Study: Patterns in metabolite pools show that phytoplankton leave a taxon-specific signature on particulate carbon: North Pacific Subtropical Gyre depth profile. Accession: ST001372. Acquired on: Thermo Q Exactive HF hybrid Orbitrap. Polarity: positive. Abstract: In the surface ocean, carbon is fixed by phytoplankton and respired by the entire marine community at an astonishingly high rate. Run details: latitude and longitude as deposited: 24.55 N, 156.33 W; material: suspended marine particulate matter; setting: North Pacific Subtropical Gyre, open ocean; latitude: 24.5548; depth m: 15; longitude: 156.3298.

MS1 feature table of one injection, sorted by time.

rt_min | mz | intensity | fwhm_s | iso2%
0.61 | 135.467 | 4.1e5 | 1 | -
0.61 | 181.979 | 4.1e5 | 3 | -
0.61 | 190.504 | 4.1e5 | 2 | -
0.61 | 148.991 | 4.0e5 | 2 | -
0.61 | 140.534 | 4.0e5 | 2 | -
0.61 | 300.441 | 3.7e5 | 2 | -
0.61 | 438.402 | 3.7e5 | 2 | -
0.61 | 412.896 | 3.6e5 | 2 | -
0.61 | 241.454 | 3.6e5 | 2 | -
0.61 | 265.487 | 3.5e5 | 2 | -
0.61 | 445.893 | 3.5e5 | 2 | -
0.61 | 120.976 | 3.3e5 | 1 | -
0.62 | 238.965 | 6.2e5 | 2 | -
0.62 | 314.946 | 5.4e5 | 2 | -
0.62 | 167.488 | 5.2e5 | 1 | -
0.62 | 178.996 | 5.2e5 | 2 | -
0.62 | 302.439 | 4.8e5 | 2 | -
0.62 | 246.989 | 4.8e5 | 3 | -
0.62 | 231.993 | 4.7e5 | 3 | -
0.62 | 156.997 | 3.9e5 | 2 | -
0.62 | 253.979 | 4.4e5 | 2 | -
0.62 | 384.917 | 4.0e5 | 2 | -
0.62 | 191.521 | 3.0e5 | 2 | -
0.63 | 510.859 | 5.4e5 | 2 | -
0.63 | 487.843 | 4.6e5 | 2 | -
0.63 | 231.956 | 4.3e5 | 1 | -
0.63 | 206.942 | 3.7e5 | 1 | -
0.63 | 222.920 | 5.2e5 | 1 | -
0.63 | 369.903 | 3.6e5 | 1 | -
0.63 | 224.979 | 3.6e5 | 1 | -
0.72 | 430.697 | 6.2e5 | 1 | -
0.72 | 432.694 | 6.0e5 | 1 | -
0.72 | 292.785 | 5.1e5 | 1 | -
0.72 | 370.741 | 4.6e5 | 1 | -
0.72 | 420.729 | 4.2e5 | 1 | -
0.72 | 244.958 | 3.6e5 | 1 | -
0.72 | 376.732 | 3.1e5 | 1 | -
0.72 | 488.656 | 3.0e5 | 1 | -
0.72 | 434.691 | 2.9e5 | 1 | -
0.72 | 318.774 | 2.9e5 | 1 | -
0.72 | 270.798 | 2.8e5 | 1 | -
0.72 | 157.939 | 2.6e5 | 1 | -
0.72 | 326.823 | 6.0e5 | 1 | -
0.72 | 167.967 | 5.7e5 | 2 | -
0.72 | 508.774 | 5.5e5 | 1 | -
0.72 | 298.880 | 5.2e5 | 3 | -
0.72 | 222.868 | 5.1e5 | 2 | -
0.72 | 328.821 | 5.1e5 | 2 | -
0.72 | 200.877 | 5.0e5 | 1 | -
0.72 | 300.877 | 4.7e5 | 4 | -
0.72 | 186.897 | 4.6e5 | 2 | -
0.72 | 98.919 | 4.6e5 | 2 | -
0.72 | 270.862 | 4.2e5 | 4 | -
0.72 | 224.865 | 4.0e5 | 1 | -
0.72 | 271.919 | 4.0e5 | 2 | -
0.72 | 186.118 | 3.5e5 | 4 | -
0.72 | 196.926 | 3.4e5 | 2 | -
0.72 | 273.916 | 3.2e5 | 5 | -
0.72 | 126.896 | 3.1e5 | 1 | -
0.72 | 290.848 | 2.8e5 | 1 | -
0.72 | 124.898 | 2.7e5 | 1 | -
0.72 | 202.874 | 2.5e5 | 1 | -
0.72 | 313.051 | 1.8e5 | 1 | -
0.73 | 642.752 | 5.9e5 | 1 | -
0.73 | 281.948 | 5.5e5 | 3 | -
0.73 | 212.089 | 5.1e5 | 2 | -
0.73 | 450.815 | 5.1e5 | 2 | -
0.73 | 392.856 | 5.0e5 | 2 | -
0.73 | 662.750 | 4.8e5 | 1 | -
0.73 | 324.869 | 4.7e5 | 2 | -
0.73 | 277.098 | 4.5e5 | 4 | -
0.73 | 338.849 | 4.5e5 | 3 | -
0.73 | 472.810 | 4.4e5 | 2 | -
0.73 | 368.865 | 4.1e5 | 2 | -
0.73 | 366.868 | 3.9e5 | 3 | -
0.73 | 394.811 | 3.7e5 | 2 | -
0.73 | 640.755 | 3.5e5 | 1 | -
0.73 | 396.808 | 3.5e5 | 3 | -
0.73 | 283.945 | 3.3e5 | 3 | -
0.73 | 462.798 | 3.3e5 | 2 | -
0.73 | 464.795 | 3.3e5 | 2 | -
0.73 | 187.040 | 3.2e5 | 2 | -
0.73 | 258.932 | 3.0e5 | 3 | -
0.73 | 153.058 | 2.8e5 | 2 | -
0.73 | 586.790 | 2.7e5 | 1 | -
0.73 | 280.092 | 2.6e5 | 2 | -
0.73 | 150.932 | 2.4e5 | 1 | -
0.73 | 173.079 | 2.2e5 | 5 | -
0.73 | 404.840 | 5.7e5 | 2 | -
0.73 | 594.822 | 5.6e5 | 2 | -
0.73 | 490.870 | 5.1e5 | 1 | -
0.73 | 616.816 | 4.6e5 | 1 | -
0.73 | 234.894 | 4.3e5 | 2 | -
0.73 | 406.837 | 4.2e5 | 2 | -
0.73 | 652.780 | 4.2e5 | 2 | -
0.73 | 165.064 | 4.0e5 | 2 | -
0.73 | 682.807 | 3.7e5 | 1 | -
0.73 | 416.889 | 2.2e5 | 1 | -
0.73 | 222.645 | 1.8e5 | 5 | -
0.74 | 602.854 | 6.0e5 | 2 | -
0.74 | 365.106 | 5.6e5 | 3 | -
0.74 | 193.155 | 5.3e5 | 2 | -
0.74 | 482.856 | 4.8e5 | 2 | -
0.74 | 624.848 | 4.8e5 | 1 | -
0.74 | 444.884 | 4.8e5 | 2 | -
0.74 | 424.897 | 4.8e5 | 2 | -
0.74 | 544.895 | 4.7e5 | 1 | -
0.74 | 660.812 | 4.6e5 | 2 | -
0.74 | 512.872 | 4.4e5 | 2 | -
0.74 | 378.894 | 3.8e5 | 2 | -
0.74 | 662.809 | 3.7e5 | 1 | -
0.74 | 177.135 | 3.7e5 | 2 | -
0.74 | 454.913 | 3.6e5 | 2 | -
0.74 | 536.863 | 3.6e5 | 2 | -
0.74 | 434.855 | 3.4e5 | 2 | -
0.74 | 394.871 | 3.2e5 | 2 | -
0.74 | 558.857 | 3.1e5 | 1 | -
0.74 | 348.878 | 3.1e5 | 2 | -
0.74 | 528.849 | 2.8e5 | 2 | -
0.74 | 193.053 | 2.8e5 | 4 | -
0.74 | 504.839 | 2.7e5 | 2 | -
0.74 | 730.797 | 2.6e5 | 1 | -
0.74 | 570.830 | 2.4e5 | 1 | -
0.74 | 550.843 | 2.3e5 | 2 | -
0.74 | 520.817 | 2.2e5 | 2 | -
0.74 | 107.053 | 2.2e5 | 2 | -
0.74 | 177.996 | 2.2e5 | 2 | -
0.74 | 170.958 | 2.1e5 | 2 | -
0.74 | 369.127 | 2.0e5 | 1 | -
0.74 | 105.004 | 1.8e5 | 5 | -
0.74 | 230.082 | 1.6e5 | 2 | -
0.74 | 152.947 | 6.2e5 | 3 | -
0.74 | 190.108 | 5.2e5 | 6 | -
0.74 | 402.903 | 4.5e5 | 2 | -
0.74 | 307.954 | 4.5e5 | 2 | -
0.74 | 460.861 | 4.3e5 | 2 | -
0.74 | 268.961 | 4.2e5 | 2 | -
0.74 | 200.987 | 3.4e5 | 3 | -
0.74 | 315.189 | 3.3e5 | 3 | -
0.74 | 470.890 | 3.0e5 | 1 | -
0.74 | 540.814 | 2.7e5 | 2 | -
0.74 | 293.974 | 2.4e5 | 2 | -
0.74 | 191.074 | 2.4e5 | 2 | -
0.74 | 446.881 | 2.4e5 | 2 | -
0.74 | 208.095 | 2.3e5 | 3 | -
0.74 | 126.990 | 2.1e5 | 3 | -
0.74 | 254.142 | 2.1e5 | 2 | -
0.74 | 290.867 | 1.6e5 | 4 | -
0.75 | 392.874 | 6.1e5 | 2 | -
0.75 | 266.928 | 4.7e5 | 2 | -
0.75 | 347.145 | 3.1e5 | 2 | -
0.75 | 342.200 | 3.0e5 | 2 | -
0.75 | 358.049 | 3.0e5 | 1 | -
0.75 | 326.884 | 2.6e5 | 3 | -
0.75 | 323.091 | 2.5e5 | 10 | -
0.75 | 212.903 | 2.4e5 | 3 | -
0.75 | 188.128 | 2.2e5 | 2 | -
0.75 | 193.131 | 2.2e5 | 4 | -
0.75 | 586.808 | 2.0e5 | 1 | -
0.75 | 354.200 | 2.0e5 | 1 | -
0.75 | 282.905 | 1.9e5 | 1 | -
0.75 | 174.113 | 1.9e5 | 4 | -
0.75 | 239.162 | 1.6e5 | 4 | -
0.75 | 255.944 | 6.0e5 | 2 | -
0.75 | 324.886 | 6.0e5 | 3 | -
0.75 | 149.063 | 5.9e5 | 2 | -
0.75 | 262.050 | 5.8e5 | 8 | -
0.75 | 134.081 | 5.7e5 | 2 | -
0.75 | 175.119 | 5.1e5 | 5 | -
0.75 | 269.106 | 5.0e5 | 4 | -
0.75 | 188.062 | 4.9e5 | 5 | -
0.75 | 223.989 | 4.8e5 | 2 | -
0.75 | 102.971 | 4.7e5 | 3 | -
0.75 | 297.926 | 4.7e5 | 3 | -
0.75 | 209.084 | 4.5e5 | 3 | -
0.75 | 116.002 | 4.3e5 | 5 | -
0.75 | 111.040 | 4.3e5 | 4 | -
0.75 | 208.040 | 4.1e5 | 4 | -
0.75 | 231.971 | 3.8e5 | 10 | -
0.75 | 216.951 | 3.8e5 | 2 | -
0.75 | 229.938 | 3.2e5 | 3 | -
0.75 | 285.179 | 3.0e5 | 2 | -
0.75 | 382.845 | 3.0e5 | 3 | -
0.75 | 94.546 | 2.7e5 | 5 | -
0.75 | 256.899 | 2.6e5 | 3 | -
0.75 | 218.984 | 2.4e5 | 3 | -
0.75 | 233.968 | 2.4e5 | 5 | -
0.75 | 316.855 | 2.3e5 | 4 | -
0.75 | 299.923 | 2.3e5 | 2 | -
0.75 | 171.006 | 2.1e5 | 2 | -
0.75 | 124.038 | 2.0e5 | 4 | -
0.75 | 249.946 | 2.0e5 | 2 | -
0.75 | 348.020 | 2.0e5 | 1 | -
0.75 | 173.092 | 1.4e5 | 2 | -
0.76 | 168.565 | 5.8e5 | 19 | -
0.76 | 147.048 | 5.7e5 | 3 | -
0.76 | 247.949 | 5.1e5 | 4 | -
0.76 | 237.153 | 3.8e5 | 4 | -
0.76 | 102.536 | 3.7e5 | 4 | -
0.76 | 176.554 | 3.5e5 | 3 | -
